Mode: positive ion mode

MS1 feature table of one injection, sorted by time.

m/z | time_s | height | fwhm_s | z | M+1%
118.095 | 107 | 3.0e0 | 3 | - | -
117.939 | 107 | 1.7e1 | 4 | - | -
145.936 | 107 | 1.5e1 | 5 | - | -
313.571 | 107 | 7.1e0 | 4 | - | -
104.105 | 107 | 6.1e0 | 8 | - | -
186.965 | 108 | 2.5e1 | 7 | - | -
385.087 | 108 | 1.8e1 | 5 | - | -
140.962 | 108 | 5.1e0 | 6 | - | -
696.082 | 109 | 1.7e1 | 3 | - | -
241.892 | 109 | 7.7e0 | 6 | - | -
163.945 | 109 | 5.1e0 | 5 | - | -
128.951 | 110 | 3.7e1 | 14 | - | -
333.143 | 110 | 1.9e1 | 3 | - | -
344.996 | 110 | 1.5e1 | 3 | - | -
130.968 | 110 | 3.3e1 | 15 | - | -
143.960 | 110 | 1.8e1 | 6 | - | -
666.072 | 112 | 3.5e1 | 3 | 1 | 54
485.113 | 112 | 2.3e1 | 5 | - | -
540.129 | 112 | 4.1e0 | 4 | - | -
152.060 | 113 | 3.6e1 | 4 | - | -
119.049 | 113 | 2.7e1 | 3 | - | -
275.024 | 113 | 2.5e1 | 4 | - | -
275.016 | 113 | 2.2e1 | 5 | - | -
260.162 | 114 | 2.6e1 | 3 | - | -
159.026 | 114 | 1.9e1 | 5 | - | -
128.955 | 115 | 3.0e1 | 4 | - | -
219.054 | 115 | 1.7e1 | 4 | - | -
143.113 | 115 | 7.4e0 | 3 | - | -
189.123 | 115 | 3.2e1 | 3 | - | -
169.012 | 115 | 2.6e1 | 4 | - | -
159.963 | 116 | 7.1e0 | 5 | - | -
205.033 | 116 | 3.8e1 | 7 | - | -
186.963 | 116 | 2.2e1 | 3 | - | -
145.016 | 116 | 1.5e1 | 5 | - | -
113.029 | 116 | 7.1e0 | 4 | - | -
113.036 | 117 | 3.0e0 | 4 | - | -
112.015 | 117 | 5.1e0 | 10 | - | -
135.955 | 118 | 4.1e0 | 4 | - | -
127.042 | 118 | 2.0e0 | 7 | - | -
114.971 | 119 | 9.1e0 | 6 | - | -
101.041 | 119 | 2.0e0 | 5 | - | -
137.067 | 119 | 1.9e1 | 2 | - | -
169.055 | 119 | 2.0e0 | 4 | - | -
219.135 | 120 | 3.6e1 | 4 | - | -
130.003 | 120 | 4.1e0 | 4 | - | -
130.048 | 120 | 7.1e0 | 4 | - | -
233.146 | 121 | 3.4e1 | 3 | - | -
143.958 | 121 | 1.8e1 | 3 | - | -
183.955 | 121 | 5.1e0 | 4 | - | -
258.146 | 122 | 1.4e1 | 5 | - | -
100.509 | 122 | 1.0e1 | 4 | - | -
322.082 | 122 | 1.2e1 | 6 | - | -
127.042 | 122 | 2.0e0 | 7 | - | -
112.957 | 123 | 8.1e0 | 5 | - | -
186.070 | 123 | 6.1e0 | 5 | - | -
116.074 | 123 | 1.6e1 | 6 | - | -
140.987 | 123 | 5.1e0 | 3 | - | -
179.069 | 123 | 3.0e0 | 6 | - | -
207.973 | 123 | 3.0e0 | 4 | - | -
193.628 | 123 | 3.0e0 | 4 | - | -
111.022 | 124 | 1.2e1 | 12 | - | -
117.935 | 124 | 7.1e0 | 4 | - | -
112.961 | 125 | 8.1e0 | 7 | - | -
102.020 | 125 | 5.1e0 | 6 | - | -
102.014 | 126 | 4.8e0 | 6 | - | -
163.108 | 127 | 4.1e0 | 3 | - | -
171.024 | 127 | 9.1e0 | 4 | - | -
110.020 | 127 | 5.1e0 | 9 | - | -
153.016 | 128 | 8.1e0 | 4 | - | -
110.015 | 128 | 4.1e0 | 5 | - | -
117.942 | 129 | 1.3e1 | 8 | - | -
641.170 | 129 | 2.0e0 | 4 | - | -
158.006 | 129 | 1.3e1 | 7 | - | -
201.950 | 129 | 3.0e0 | 5 | - | -
504.212 | 129 | 2.0e0 | 5 | - | -
166.087 | 130 | 1.1e1 | 8 | - | -
146.977 | 130 | 2.0e0 | 5 | - | -
186.959 | 131 | 3.0e1 | 16 | - | -
382.124 | 131 | 4.1e0 | 2 | - | -
158.002 | 132 | 1.8e1 | 6 | - | -
111.983 | 132 | 1.2e1 | 3 | - | -
123.045 | 132 | 4.1e0 | 3 | - | -
111.019 | 132 | 1.7e1 | 10 | - | -
102.010 | 133 | 6.1e0 | 2 | - | -
133.062 | 133 | 3.1e0 | 6 | - | -
125.968 | 133 | 3.0e0 | 4 | - | -
130.011 | 134 | 1.0e1 | 4 | - | -
303.999 | 134 | 3.0e0 | 4 | - | -
306.043 | 135 | 2.4e1 | 3 | - | -
159.967 | 135 | 9.1e0 | 3 | - | -
114.971 | 136 | 1.6e1 | 3 | - | -
221.027 | 136 | 4.1e0 | 4 | - | -
333.187 | 136 | 4.1e0 | 3 | - | -
143.042 | 136 | 3.3e0 | 4 | - | -
101.014 | 136 | 2.0e0 | 5 | - | -
291.856 | 136 | 2.0e0 | 5 | - | -
152.063 | 136 | 3.0e0 | 4 | - | -
166.081 | 138 | 7.1e0 | 5 | - | -
290.170 | 138 | 5.1e0 | 5 | - | -
111.018 | 139 | 2.1e1 | 6 | - | -
112.962 | 139 | 1.4e1 | 3 | - | -
348.095 | 139 | 3.0e0 | 7 | - | -
447.021 | 139 | 2.0e0 | 5 | - | -
145.933 | 140 | 2.0e1 | 8 | - | -
149.034 | 140 | 7.1e0 | 2 | - | -
171.108 | 140 | 3.0e0 | 4 | - | -
126.960 | 140 | 3.0e0 | 5 | - | -
127.957 | 140 | 2.0e0 | 4 | - | -
142.971 | 141 | 7.1e0 | 3 | - | -
183.976 | 141 | 2.0e0 | 5 | - | -
143.958 | 142 | 1.2e1 | 5 | - | -
100.508 | 142 | 9.1e0 | 4 | - | -
376.177 | 142 | 9.1e0 | 6 | - | -
130.006 | 143 | 5.4e0 | 3 | - | -
140.956 | 143 | 5.1e0 | 5 | - | -
438.084 | 143 | 2.0e0 | 6 | - | -
124.961 | 143 | 6.1e0 | 5 | - | -
419.229 | 143 | 3.0e0 | 4 | - | -
318.167 | 144 | 1.1e1 | 3 | - | -
112.964 | 144 | 9.3e0 | 3 | - | -
120.082 | 144 | 8.8e0 | 4 | - | -
166.086 | 144 | 6.7e0 | 6 | - | -
111.984 | 144 | 1.4e1 | 7 | - | -
158.008 | 145 | 1.4e1 | 9 | - | -
275.899 | 145 | 7.1e0 | 2 | - | -
121.088 | 145 | 1.0e1 | 3 | - | -
154.994 | 145 | 8.5e0 | 6 | - | -
140.964 | 145 | 4.1e0 | 3 | - | -
111.021 | 146 | 2.4e1 | 16 | - | -
100.511 | 146 | 1.1e1 | 3 | - | -
149.954 | 146 | 8.1e0 | 5 | - | -
112.012 | 146 | 1.1e1 | 5 | - | -
120.088 | 146 | 9.7e0 | 3 | - | -
117.932 | 146 | 9.1e0 | 4 | - | -
258.896 | 146 | 6.2e0 | 5 | - | -
114.975 | 147 | 1.6e1 | 8 | - | -
137.963 | 147 | 4.1e0 | 8 | - | -
333.090 | 147 | 2.0e0 | 5 | - | -
139.975 | 148 | 7.6e0 | 4 | - | -
156.967 | 148 | 9.1e0 | 5 | - | -
193.921 | 149 | 3.0e0 | 5 | - | -
201.119 | 149 | 3.0e0 | 5 | - | -
117.938 | 149 | 1.4e1 | 5 | - | -
111.521 | 149 | 3.0e0 | 3 | - | -
116.074 | 150 | 7.1e0 | 8 | - | -
204.975 | 150 | 2.0e0 | 4 | - | -
171.035 | 150 | 1.2e1 | 4 | - | -
115.971 | 150 | 9.1e0 | 5 | - | -
185.983 | 151 | 1.2e1 | 3 | - | -
307.089 | 151 | 8.1e0 | 4 | - | -
218.999 | 152 | 7.1e0 | 3 | - | -
568.235 | 152 | 4.1e0 | 5 | - | -
143.957 | 153 | 1.0e1 | 5 | - | -
549.167 | 153 | 9.1e0 | 3 | - | -
163.101 | 153 | 3.0e0 | 6 | - | -
434.161 | 154 | 3.5e1 | 4 | - | -
452.162 | 154 | 2.6e1 | 4 | - | -
158.004 | 154 | 1.5e1 | 6 | - | -
145.932 | 154 | 1.1e1 | 6 | - | -
171.022 | 154 | 4.1e0 | 3 | - | -
100.506 | 155 | 8.1e0 | 3 | - | -
114.073 | 155 | 5.1e0 | 5 | - | -
114.973 | 156 | 1.5e1 | 13 | - | -
434.166 | 156 | 3.2e1 | 5 | - | -
156.971 | 156 | 1.0e1 | 5 | - | -
156.964 | 157 | 1.1e1 | 6 | - | -
375.206 | 157 | 1.5e1 | 5 | - | -
186.958 | 158 | 3.6e1 | 7 | - | -
272.183 | 158 | 2.0e0 | 5 | - | -
202.961 | 159 | 6.1e0 | 2 | - | -
200.136 | 159 | 5.1e0 | 3 | - | -
125.056 | 159 | 5.1e0 | 3 | - | -
381.181 | 159 | 2.0e0 | 4 | - | -
195.126 | 160 | 2.3e1 | 2 | - | -
217.103 | 160 | 1.7e1 | 5 | - | -
155.975 | 160 | 5.1e0 | 5 | - | -
322.094 | 160 | 3.0e0 | 4 | - | -
433.197 | 160 | 2.3e1 | 3 | - | -
157.131 | 160 | 6.1e0 | 4 | - | -
111.021 | 161 | 2.6e1 | 4 | - | -
102.018 | 161 | 6.1e0 | 6 | - | -
308.089 | 162 | 1.6e1 | 3 | - | -
117.933 | 163 | 1.3e1 | 4 | - | -
132.102 | 164 | 6.1e0 | 4 | - | -
120.084 | 164 | 6.1e0 | 3 | - | -
286.185 | 164 | 6.1e0 | 4 | - | -
112.521 | 164 | 2.0e0 | 5 | - | -
279.130 | 165 | 2.9e1 | 5 | - | -
281.153 | 165 | 2.3e1 | 4 | - | -
143.960 | 166 | 1.2e1 | 3 | - | -
100.511 | 166 | 7.1e0 | 5 | - | -
254.092 | 167 | 1.9e1 | 3 | - | -
115.965 | 167 | 1.4e1 | 13 | - | -
171.998 | 167 | 8.1e0 | 5 | - | -
112.075 | 167 | 5.1e0 | 3 | - | -
492.208 | 167 | 2.0e0 | 5 | - | -
186.958 | 168 | 3.7e1 | 4 | - | -
117.956 | 168 | 1.0e1 | 8 | - | -
101.509 | 168 | 4.1e0 | 5 | - | -
111.019 | 169 | 2.6e1 | 6 | - | -
